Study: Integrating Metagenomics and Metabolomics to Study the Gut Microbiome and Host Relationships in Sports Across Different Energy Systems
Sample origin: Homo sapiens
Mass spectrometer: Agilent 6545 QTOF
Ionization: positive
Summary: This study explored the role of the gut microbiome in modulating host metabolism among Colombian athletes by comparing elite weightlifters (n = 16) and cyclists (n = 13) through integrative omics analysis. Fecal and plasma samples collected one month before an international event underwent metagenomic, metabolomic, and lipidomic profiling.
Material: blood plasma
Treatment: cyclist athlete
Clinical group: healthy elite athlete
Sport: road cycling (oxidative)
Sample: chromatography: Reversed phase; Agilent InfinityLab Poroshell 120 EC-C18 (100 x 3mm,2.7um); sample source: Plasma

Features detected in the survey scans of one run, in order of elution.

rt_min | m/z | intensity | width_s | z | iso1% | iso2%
15.28 | 776.620 | 1.1e3 | 11 | - | - | -
15.29 | 742.537 | 5.8e3 | 39 | - | - | -
15.29 | 464.431 | 2.8e3 | 15 | - | - | -
15.29 | 707.589 | 2.7e3 | 29 | - | - | -
15.29 | 561.413 | 2.2e3 | 31 | - | - | -
15.29 | 195.122 | 2.0e3 | 16 | - | - | -
15.29 | 885.500 | 1.6e3 | 13 | - | - | -
15.29 | 889.526 | 1.5e3 | 17 | - | - | -
15.29 | 855.586 | 1.3e3 | 6 | - | - | -
15.29 | 512.414 | 1.2e3 | 11 | - | - | -
15.29 | 924.481 | 1.2e3 | 11 | - | - | -
15.31 | 805.501 | 4.2e3 | 31 | - | - | -
15.31 | 929.482 | 3.4e3 | 49 | - | - | -
15.31 | 700.525 | 2.3e3 | 36 | - | - | -
15.31 | 720.555 | 2.1e3 | 27 | - | - | -
15.31 | 539.431 | 2.0e3 | 13 | - | - | -
15.31 | 600.480 | 2.0e3 | 8 | - | - | -
15.31 | 773.040 | 1.8e3 | 23 | - | - | -
15.31 | 391.341 | 1.7e3 | 8 | - | - | -
15.31 | 946.468 | 1.5e3 | 14 | - | - | -
15.31 | 802.582 | 1.4e3 | 9 | - | - | -
15.31 | 916.520 | 1.1e3 | 10 | - | - | -
15.33 | 628.501 | 4.8e3 | 5 | 1 | 51 | -
15.33 | 380.251 | 2.7e3 | 20 | - | - | -
15.33 | 455.375 | 2.4e3 | 5 | - | - | -
15.33 | 772.034 | 1.9e3 | 24 | - | - | -
15.33 | 559.397 | 1.9e3 | 4 | - | - | -
15.33 | 911.506 | 1.5e3 | 12 | - | - | -
15.33 | 945.458 | 1.1e3 | 13 | - | - | -
15.34 | 788.669 | 6.1e3 | 10 | - | - | -
15.34 | 798.600 | 5.2e3 | 4 | - | - | -
15.34 | 823.537 | 4.5e3 | 36 | - | - | -
15.34 | 824.651 | 2.4e3 | 56 | - | - | -
15.34 | 352.340 | 1.6e3 | 44 | - | - | -
15.36 | 845.529 | 6.3e3 | 40 | - | - | -
15.36 | 823.469 | 4.4e3 | 27 | - | - | -
15.36 | 747.572 | 2.6e3 | 17 | - | - | -
15.36 | 730.586 | 2.5e3 | 51 | - | - | -
15.36 | 403.378 | 2.4e3 | 11 | - | - | -
15.36 | 828.679 | 2.1e3 | 13 | - | - | -
15.36 | 816.638 | 2.1e3 | 17 | - | - | -
15.36 | 656.495 | 1.6e3 | 20 | - | - | -
15.36 | 889.499 | 1.5e3 | 9 | - | - | -
15.36 | 763.641 | 1.4e3 | 9 | - | - | -
15.36 | 381.248 | 1.3e3 | 7 | - | - | -
15.38 | 584.475 | 5.0e3 | 8 | - | - | -
15.38 | 816.621 | 2.0e3 | 11 | - | - | -
15.38 | 716.520 | 2.0e3 | 8 | - | - | -
15.38 | 777.571 | 1.6e3 | 8 | - | - | -
15.38 | 111.117 | 1.4e3 | 9 | - | - | -
15.39 | 720.585 | 3.5e3 | 40 | 1 | 49 | -
15.39 | 371.244 | 2.5e3 | 27 | - | - | -
15.39 | 734.615 | 2.5e3 | 11 | - | - | -
15.39 | 826.554 | 2.3e3 | 38 | - | - | -
15.39 | 802.586 | 1.5e3 | 5 | - | - | -
15.39 | 372.244 | 1.5e3 | 8 | - | - | -
15.39 | 947.491 | 1.2e3 | 14 | - | - | -
15.39 | 842.460 | 1.2e3 | 8 | - | - | -
15.41 | 538.484 | 6.5e3 | 5 | - | - | -
15.41 | 184.099 | 4.6e3 | 35 | - | - | -
15.41 | 732.034 | 1.8e3 | 25 | - | - | -
15.41 | 117.091 | 1.8e3 | 20 | - | - | -
15.41 | 121.072 | 1.7e3 | 38 | - | - | -
15.41 | 898.611 | 1.3e3 | 13 | - | - | -
15.42 | 540.448 | 6.0e3 | 7 | 1 | 49 | -
15.42 | 64.927 | 2.0e3 | 21 | - | - | -
15.42 | 813.544 | 1.6e3 | 9 | - | - | -
15.42 | 839.440 | 1.4e3 | 8 | - | - | -
15.42 | 933.511 | 1.4e3 | 19 | - | - | -
15.42 | 801.484 | 1.3e3 | 13 | - | - | -
15.44 | 125.000 | 6.2e3 | 62 | - | - | -
15.44 | 739.516 | 5.3e3 | 25 | - | - | -
15.44 | 717.590 | 5.3e3 | 66 | - | - | -
15.44 | 803.497 | 2.6e3 | 45 | - | - | -
15.44 | 283.263 | 1.7e3 | 26 | - | - | -
15.44 | 429.373 | 1.3e3 | 13 | - | - | -
15.44 | 777.580 | 1.2e3 | 9 | - | - | -
15.44 | 835.531 | 1.2e3 | 5 | - | - | -
15.44 | 817.647 | 1.1e3 | 10 | - | - | -
15.46 | 766.533 | 5.6e3 | 6 | - | - | -
15.46 | 753.585 | 3.3e3 | 23 | - | - | -
15.46 | 80.940 | 2.8e3 | 49 | - | - | -
15.46 | 262.253 | 2.5e3 | 24 | - | - | -
15.46 | 841.456 | 2.1e3 | 34 | - | - | -
15.46 | 98.972 | 1.4e3 | 7 | - | - | -
15.46 | 731.023 | 1.3e3 | 11 | - | - | -
15.47 | 822.597 | 3.4e3 | 10 | 1 | 51 | -
15.47 | 720.552 | 1.9e3 | 7 | - | - | -
15.47 | 778.581 | 1.9e3 | 11 | - | - | -
15.47 | 885.503 | 1.5e3 | 17 | - | - | -
15.47 | 587.456 | 1.3e3 | 12 | - | - | -
15.47 | 782.018 | 1.2e3 | 9 | - | - | -
15.47 | 874.554 | 1.1e3 | 5 | - | - | -
15.49 | 452.396 | 4.8e3 | 7 | - | - | -
15.49 | 104.107 | 2.2e3 | 36 | - | - | -
15.49 | 788.732 | 1.7e3 | 5 | - | - | -
15.49 | 719.540 | 1.2e3 | 8 | - | - | -
15.51 | 435.369 | 3.7e3 | 5 | - | - | -
15.51 | 706.636 | 2.4e3 | 10 | - | - | -
15.51 | 748.582 | 2.0e3 | 18 | - | - | -
15.51 | 535.398 | 2.0e3 | 4 | - | - | -
15.51 | 882.521 | 1.8e3 | 13 | - | - | -
15.52 | 184.087 | 5.6e3 | 9 | - | - | -
15.52 | 281.051 | 5.2e3 | 4 | - | - | -
15.52 | 539.429 | 3.7e3 | 10 | - | - | -
15.52 | 89.060 | 2.9e3 | 152 | - | - | -
15.52 | 824.473 | 2.8e3 | 30 | - | - | -
15.52 | 408.369 | 2.8e3 | 5 | - | - | -
15.52 | 771.029 | 2.2e3 | 18 | - | - | -
15.52 | 872.553 | 2.0e3 | 35 | - | - | -
15.52 | 458.348 | 1.8e3 | 44 | - | - | -
15.52 | 349.295 | 1.1e3 | 11 | - | - | -
15.54 | 347.316 | 5.6e3 | 5 | - | - | -
15.54 | 775.594 | 2.5e3 | 8 | - | - | -
15.54 | 754.622 | 1.5e3 | 6 | - | - | -
15.54 | 912.499 | 1.4e3 | 9 | - | - | -
15.54 | 735.617 | 1.2e3 | 8 | - | - | -
15.54 | 591.458 | 1.2e3 | 7 | - | - | -
15.56 | 835.662 | 4.8e3 | 6 | - | - | -
15.56 | 753.575 | 2.8e3 | 7 | - | - | -
15.56 | 62.929 | 2.3e3 | 60 | - | - | -
15.56 | 774.647 | 2.3e3 | 17 | - | - | -
15.56 | 910.505 | 2.1e3 | 26 | - | - | -
15.56 | 738.543 | 1.6e3 | 17 | - | - | -
15.56 | 920.467 | 1.5e3 | 11 | - | - | -
15.57 | 468.420 | 5.5e3 | 6 | 1 | 38 | -
15.57 | 538.424 | 4.6e3 | 10 | - | - | -
15.57 | 282.221 | 2.7e3 | 4 | - | - | -
15.57 | 298.365 | 2.2e3 | 8 | - | - | -
15.57 | 801.540 | 2.1e3 | 23 | - | - | -
15.57 | 831.629 | 1.6e3 | 4 | - | - | -
15.57 | 133.102 | 1.6e3 | 15 | - | - | -
15.57 | 770.687 | 1.5e3 | 8 | - | - | -
15.57 | 948.480 | 1.5e3 | 11 | - | - | -
15.57 | 151.096 | 1.3e3 | 4 | - | - | -
15.57 | 230.249 | 1.2e3 | 9 | - | - | -
15.59 | 501.393 | 2.9e3 | 10 | - | - | -
15.59 | 87.936 | 1.7e3 | 15 | - | - | -
15.59 | 519.140 | 1.5e3 | 7 | - | - | -
15.59 | 896.534 | 1.3e3 | 10 | - | - | -
15.61 | 355.070 | 7.0e3 | 9 | - | - | -
15.61 | 554.177 | 5.7e3 | 9 | - | - | -
15.61 | 373.100 | 3.7e3 | 9 | - | - | -
15.61 | 821.588 | 3.1e3 | 17 | - | - | -
15.61 | 773.649 | 3.0e3 | 7 | - | - | -
15.61 | 888.515 | 1.6e3 | 12 | 1 | 76 | -
15.61 | 502.399 | 1.6e3 | 9 | - | - | -
15.61 | 575.502 | 1.3e3 | 8 | - | - | -
15.62 | 503.410 | 2.2e3 | 21 | - | - | -
15.62 | 493.389 | 2.0e3 | 11 | - | - | -
15.64 | 521.421 | 6.6e3 | 12 | 1 | 40 | -
15.64 | 734.613 | 2.7e3 | 15 | - | - | -
15.64 | 447.345 | 2.5e3 | 9 | - | - | -
15.64 | 812.736 | 2.0e3 | 13 | - | - | -
15.64 | 441.298 | 1.8e3 | 22 | - | - | -
15.64 | 195.122 | 1.5e3 | 9 | - | - | -
15.64 | 755.612 | 1.3e3 | 6 | - | - | -
15.64 | 793.669 | 1.2e3 | 8 | - | - | -
15.64 | 878.699 | 1.2e3 | 10 | - | - | -
15.66 | 770.517 | 1.9e3 | 16 | - | - | -
15.66 | 777.585 | 1.5e3 | 10 | - | - | -
15.66 | 874.556 | 1.2e3 | 6 | - | - | -
15.67 | 829.613 | 2.6e3 | 13 | - | - | -
15.67 | 107.086 | 1.6e3 | 19 | - | - | -
15.67 | 900.497 | 1.2e3 | 11 | - | - | -
15.69 | 177.112 | 1.9e3 | 31 | - | - | -
15.69 | 716.521 | 1.7e3 | 11 | - | - | -
15.69 | 758.023 | 1.6e3 | 25 | - | - | -
15.69 | 121.072 | 1.6e3 | 16 | - | - | -
15.69 | 931.494 | 1.5e3 | 24 | - | - | -
15.69 | 791.617 | 1.5e3 | 12 | - | - | -
15.71 | 860.504 | 6.1e3 | 121 | - | - | -
15.71 | 764.598 | 2.2e3 | 11 | - | - | -
15.71 | 829.673 | 1.3e3 | 9 | - | - | -
15.71 | 850.465 | 1.2e3 | 10 | - | - | -
15.71 | 848.606 | 1.2e3 | 7 | - | - | -
15.72 | 886.511 | 2.8e3 | 49 | - | - | -
15.72 | 736.578 | 2.3e3 | 22 | - | - | -
15.72 | 748.615 | 2.2e3 | 37 | - | - | -
15.72 | 550.630 | 1.9e3 | 72 | - | - | -
15.72 | 850.604 | 1.5e3 | 12 | - | - | -
15.72 | 410.347 | 1.2e3 | 11 | - | - | -
15.74 | 564.440 | 3.8e3 | 9 | - | - | -
15.74 | 862.500 | 3.5e3 | 50 | - | - | -
15.74 | 619.492 | 2.7e3 | 21 | 1 | 48 | -
15.74 | 864.505 | 2.5e3 | 54 | - | - | -
15.75 | 799.668 | 4.4e3 | 212 | - | - | -
15.75 | 706.540 | 2.1e3 | 35 | - | - | -
15.75 | 899.495 | 2.0e3 | 50 | - | - | -
15.75 | 107.049 | 1.8e3 | 11 | - | - | -
15.75 | 85.101 | 1.7e3 | 18 | - | - | -
15.77 | 720.551 | 2.5e3 | 10 | - | - | -
15.77 | 732.656 | 2.4e3 | 7 | - | - | -
15.79 | 431.388 | 2.3e3 | 40 | - | - | -
15.79 | 731.685 | 1.4e3 | 7 | - | - | -
15.79 | 794.062 | 1.4e3 | 8 | - | - | -
15.80 | 735.573 | 5.8e3 | 141 | - | - | -
15.80 | 861.503 | 3.4e3 | 55 | - | - | -
15.80 | 813.036 | 1.3e3 | 7 | - | - | -
15.82 | 491.371 | 6.5e3 | 4 | - | - | -
15.82 | 451.379 | 3.9e3 | 4 | - | - | -
15.82 | 415.357 | 3.8e3 | 5 | - | - | -
15.82 | 405.374 | 3.0e3 | 5 | - | - | -
15.82 | 743.609 | 2.9e3 | 6 | - | - | -
15.82 | 824.612 | 2.3e3 | 15 | - | - | -
15.82 | 800.037 | 2.2e3 | 28 | - | - | -
15.82 | 700.571 | 2.1e3 | 27 | - | - | -
15.82 | 841.459 | 1.4e3 | 8 | - | - | -
15.84 | 379.285 | 3.3e3 | 4 | - | - | -
15.84 | 393.322 | 1.5e3 | 6 | - | - | -
15.84 | 739.568 | 1.4e3 | 7 | - | - | -
15.85 | 523.428 | 3.0e3 | 7 | - | - | -
15.85 | 863.502 | 2.0e3 | 35 | - | - | -
15.87 | 774.640 | 3.1e3 | 15 | - | - | -
15.87 | 303.305 | 3.0e3 | 9 | - | - | -
15.89 | 198.186 | 3.1e3 | 11 | - | - | -
15.89 | 156.138 | 2.7e3 | 7 | - | - | -
15.89 | 391.356 | 2.6e3 | 6 | - | - | -
15.89 | 111.081 | 2.1e3 | 5 | - | - | -
15.89 | 95.086 | 2.1e3 | 16 | - | - | -
15.89 | 722.550 | 2.0e3 | 24 | - | - | -
15.89 | 111.117 | 2.0e3 | 16 | - | - | -
15.89 | 184.170 | 1.9e3 | 8 | - | - | -
15.89 | 631.482 | 1.7e3 | 19 | - | - | -
15.89 | 766.691 | 1.6e3 | 5 | - | - | -
15.90 | 430.383 | 5.7e3 | 31 | - | - | -
15.90 | 858.599 | 5.6e3 | 43 | - | - | -
15.90 | 395.221 | 4.7e3 | 4 | - | - | -
15.90 | 815.576 | 3.7e3 | 11 | - | - | -
15.90 | 754.584 | 2.8e3 | 14 | - | - | -
15.90 | 850.558 | 2.7e3 | 78 | - | - | -
15.90 | 831.627 | 2.4e3 | 12 | - | - | -
15.90 | 721.590 | 2.1e3 | 39 | - | - | -
15.90 | 212.237 | 1.9e3 | 21 | - | - | -
15.90 | 779.595 | 1.9e3 | 5 | - | - | -
15.90 | 748.042 | 1.9e3 | 13 | - | - | -
15.90 | 800.580 | 1.9e3 | 19 | - | - | -
15.90 | 856.630 | 1.9e3 | 12 | - | - | -
15.90 | 878.483 | 1.4e3 | 50 | - | - | -
15.92 | 823.541 | 6.4e3 | 41 | - | - | -
15.92 | 354.194 | 5.9e3 | 4 | - | - | -
15.92 | 835.662 | 4.6e3 | 6 | - | - | -
15.92 | 565.405 | 4.1e3 | 9 | 1 | 38 | -
15.92 | 787.531 | 3.5e3 | 14 | - | - | -
15.92 | 420.320 | 3.2e3 | 38 | - | - | -
15.92 | 816.629 | 3.2e3 | 29 | - | - | -
15.92 | 429.374 | 2.9e3 | 24 | - | - | -
15.92 | 356.190 | 2.6e3 | 4 | - | - | -
15.92 | 97.101 | 2.6e3 | 9 | - | - | -
15.92 | 441.299 | 2.4e3 | 28 | - | - | -
15.92 | 139.112 | 2.3e3 | 19 | - | - | -
15.92 | 779.579 | 2.1e3 | 8 | - | - | -
15.92 | 100.076 | 2.0e3 | 7 | - | - | -
15.92 | 841.490 | 1.9e3 | 29 | - | - | -
15.92 | 840.638 | 1.8e3 | 43 | - | - | -
15.92 | 774.534 | 1.6e3 | 5 | - | - | -
15.92 | 503.379 | 1.4e3 | 21 | - | - | -
15.92 | 419.351 | 1.4e3 | 7 | - | - | -
15.94 | 360.325 | 5.1e3 | 8 | - | - | -
15.94 | 719.578 | 4.3e3 | 142 | - | - | -
15.94 | 282.280 | 3.5e3 | 9 | - | - | -
15.94 | 385.351 | 3.4e3 | 10 | - | - | -
15.94 | 822.486 | 2.7e3 | 7 | - | - | -
15.94 | 212.201 | 2.7e3 | 6 | - | - | -
15.94 | 254.249 | 2.7e3 | 10 | - | - | -
15.94 | 268.264 | 2.5e3 | 13 | - | - | -
15.94 | 107.085 | 1.8e3 | 15 | - | - | -
15.94 | 874.561 | 1.7e3 | 5 | - | - | -
15.94 | 755.609 | 1.5e3 | 15 | - | - | -
15.95 | 114.091 | 3.6e3 | 7 | - | - | -
15.95 | 226.217 | 3.4e3 | 8 | - | - | -
15.95 | 789.673 | 3.1e3 | 24 | - | - | -
15.95 | 801.682 | 3.1e3 | 15 | 1 | 68 | -
15.95 | 240.233 | 2.8e3 | 10 | - | - | -
15.95 | 128.107 | 2.6e3 | 13 | - | - | -
15.95 | 170.154 | 2.6e3 | 8 | - | - | -
15.95 | 142.123 | 2.6e3 | 7 | - | - | -
15.95 | 69.070 | 2.2e3 | 16 | - | - | -
15.95 | 698.658 | 1.9e3 | 17 | - | - | -
15.95 | 149.133 | 1.9e3 | 8 | - | - | -
15.95 | 801.044 | 1.8e3 | 29 | - | - | -
15.95 | 340.391 | 1.6e3 | 9 | - | - | -
15.95 | 744.674 | 1.6e3 | 13 | - | - | -
15.95 | 774.659 | 1.5e3 | 12 | - | - | -
15.97 | 59.050 | 2.9e3 | 44 | - | - | -
15.97 | 875.653 | 1.7e3 | 22 | - | - | -
15.99 | 540.500 | 6.4e3 | 5 | 1 | 56 | -
15.99 | 557.457 | 5.1e3 | 6 | - | - | -
15.99 | 754.560 | 2.6e3 | 10 | - | - | -
15.99 | 592.467 | 2.4e3 | 7 | - | - | -
15.99 | 135.117 | 2.3e3 | 48 | - | - | -
15.99 | 794.059 | 2.0e3 | 11 | - | - | -
15.99 | 813.550 | 1.9e3 | 16 | - | - | -
15.99 | 613.445 | 1.9e3 | 8 | - | - | -
15.99 | 960.420 | 1.4e3 | 36 | - | - | -
15.99 | 1014.766 | 1.4e3 | 10 | 2 | 113 | -
16.00 | 299.259 | 2.8e3 | 4 | - | - | -
16.00 | 863.500 | 2.2e3 | 6 | - | - | -
16.00 | 719.538 | 2.0e3 | 23 | - | - | -
16.00 | 850.607 | 1.7e3 | 13 | - | - | -
16.00 | 133.101 | 1.6e3 | 8 | - | - | -
16.02 | 750.590 | 1.4e3 | 5 | - | - | -
16.02 | 888.510 | 1.3e3 | 11 | - | - | -
16.04 | 612.557 | 5.4e3 | 4 | - | - | -
16.04 | 118.086 | 1.8e3 | 7 | - | - | -
16.04 | 841.480 | 1.7e3 | 5 | - | - | -
16.04 | 775.640 | 1.5e3 | 12 | - | - | -
16.04 | 863.514 | 1.4e3 | 8 | - | - | -
16.04 | 721.555 | 1.4e3 | 8 | - | - | -
16.04 | 363.312 | 1.1e3 | 6 | - | - | -
16.05 | 700.524 | 5.2e3 | 6 | - | - | -
16.05 | 177.112 | 1.9e3 | 7 | - | - | -
16.05 | 298.380 | 1.8e3 | 45 | - | - | -
16.05 | 517.389 | 1.7e3 | 20 | - | - | -
16.05 | 757.674 | 1.7e3 | 9 | - | - | -
16.05 | 900.501 | 1.4e3 | 12 | - | - | -
16.07 | 614.600 | 2.9e3 | 9 | - | - | -
16.07 | 738.544 | 2.0e3 | 36 | - | - | -
16.07 | 872.551 | 1.9e3 | 19 | - | - | -
16.07 | 803.497 | 1.5e3 | 13 | - | - | -
16.07 | 765.595 | 1.3e3 | 11 | - | - | -
16.08 | 284.296 | 6.1e3 | 4 | - | - | -
16.08 | 433.368 | 2.8e3 | 5 | - | - | -
16.08 | 491.372 | 2.3e3 | 8 | - | - | -
16.08 | 533.456 | 1.5e3 | 7 | - | - | -
16.10 | 828.607 | 5.7e3 | 49 | - | - | -
16.10 | 823.598 | 2.7e3 | 16 | - | - | -
16.10 | 720.555 | 2.5e3 | 43 | - | - | -
16.10 | 736.575 | 2.1e3 | 19 | - | - | -
16.10 | 856.715 | 2.1e3 | 63 | - | - | -
16.10 | 283.262 | 1.8e3 | 12 | - | - | -
16.10 | 874.557 | 1.8e3 | 8 | - | - | -
16.10 | 765.522 | 1.6e3 | 8 | - | - | -
16.10 | 393.322 | 1.4e3 | 10 | - | - | -
16.10 | 921.470 | 1.4e3 | 14 | - | - | -
16.12 | 656.496 | 4.5e3 | 5 | - | - | -
16.12 | 835.662 | 4.1e3 | 36 | 1 | 69 | -
16.12 | 816.621 | 3.7e3 | 4 | - | - | -
16.12 | 741.557 | 3.7e3 | 14 | - | - | -
16.12 | 819.571 | 3.4e3 | 10 | - | - | -
16.12 | 753.575 | 3.4e3 | 23 | - | - | -
16.12 | 447.347 | 3.3e3 | 12 | - | - | -
16.12 | 740.557 | 3.2e3 | 54 | - | - | -
16.12 | 859.603 | 3.1e3 | 36 | - | - | -
16.12 | 842.604 | 3.1e3 | 10 | 1 | 56 | -
16.12 | 831.632 | 3.1e3 | 11 | - | - | -
16.12 | 860.613 | 3.0e3 | 46 | 1 | 56 | -
16.12 | 803.539 | 2.9e3 | 4 | - | - | -
16.12 | 678.563 | 2.7e3 | 25 | - | - | -
16.12 | 816.646 | 2.6e3 | 11 | - | - | -
16.12 | 844.621 | 2.3e3 | 51 | - | - | -
16.12 | 265.253 | 2.1e3 | 4 | - | - | -
16.12 | 749.554 | 1.8e3 | 7 | - | - | -
16.12 | 617.472 | 1.7e3 | 6 | - | - | -
16.12 | 97.102 | 1.7e3 | 7 | - | - | -
16.12 | 402.358 | 1.7e3 | 24 | - | - | -
16.12 | 256.300 | 1.4e3 | 18 | - | - | -
16.12 | 840.584 | 1.4e3 | 6 | - | - | -
16.12 | 149.059 | 1.4e3 | 12 | - | - | -
16.13 | 752.559 | 6.6e3 | 80 | - | - | -
16.13 | 575.468 | 6.1e3 | 6 | 1 | 45 | -
16.13 | 593.479 | 6.1e3 | 5 | - | - | -
16.13 | 848.550 | 6.0e3 | 67 | 1 | 53 | -
16.13 | 716.559 | 3.0e3 | 51 | - | - | -
16.13 | 615.460 | 2.9e3 | 6 | 1 | 58 | -
16.13 | 720.588 | 2.6e3 | 66 | - | - | -
16.13 | 826.558 | 2.3e3 | 50 | - | - | -
16.13 | 85.102 | 2.1e3 | 9 | - | - | -
16.13 | 735.607 | 1.9e3 | 5 | - | - | -
16.13 | 856.636 | 1.8e3 | 6 | - | - | -
16.13 | 817.637 | 1.8e3 | 17 | - | - | -
16.15 | 772.525 | 3.5e3 | 4 | - | - | -
16.15 | 667.479 | 2.7e3 | 4 | - | - | -
16.15 | 748.611 | 2.4e3 | 95 | - | - | -
16.15 | 212.238 | 1.8e3 | 23 | - | - | -
16.15 | 802.593 | 1.7e3 | 8 | - | - | -
16.15 | 851.670 | 1.2e3 | 9 | - | - | -
16.17 | 824.613 | 2.3e3 | 20 | - | - | -
16.17 | 920.468 | 2.1e3 | 82 | - | - | -
16.17 | 779.580 | 2.0e3 | 20 | - | - | -
16.17 | 766.682 | 1.7e3 | 11 | - | - | -
16.17 | 881.538 | 1.7e3 | 9 | - | - | -
16.17 | 612.499 | 1.5e3 | 8 | - | - | -
16.17 | 859.531 | 1.3e3 | 8 | - | - | -
16.18 | 612.468 | 6.1e3 | 5 | - | - | -
16.18 | 677.560 | 4.8e3 | 27 | - | - | -
16.18 | 405.373 | 2.4e3 | 8 | - | - | -
16.18 | 139.112 | 2.1e3 | 4 | - | - | -
16.18 | 850.613 | 1.7e3 | 13 | - | - | -
16.18 | 898.609 | 1.5e3 | 8 | - | - | -
16.20 | 773.625 | 5.8e3 | 57 | - | - | -
16.20 | 645.467 | 5.7e3 | 5 | 2 | 86 | -
16.20 | 776.600 | 2.0e3 | 13 | - | - | -
16.20 | 478.330 | 1.9e3 | 14 | - | - | -
16.20 | 177.112 | 1.8e3 | 23 | - | - | -
16.20 | 770.510 | 1.7e3 | 8 | - | - | -
16.22 | 740.524 | 4.7e3 | 83 | - | - | -
16.22 | 816.634 | 2.6e3 | 18 | - | - | -
16.22 | 391.343 | 2.1e3 | 29 | - | - | -
16.22 | 825.653 | 2.0e3 | 16 | - | - | -
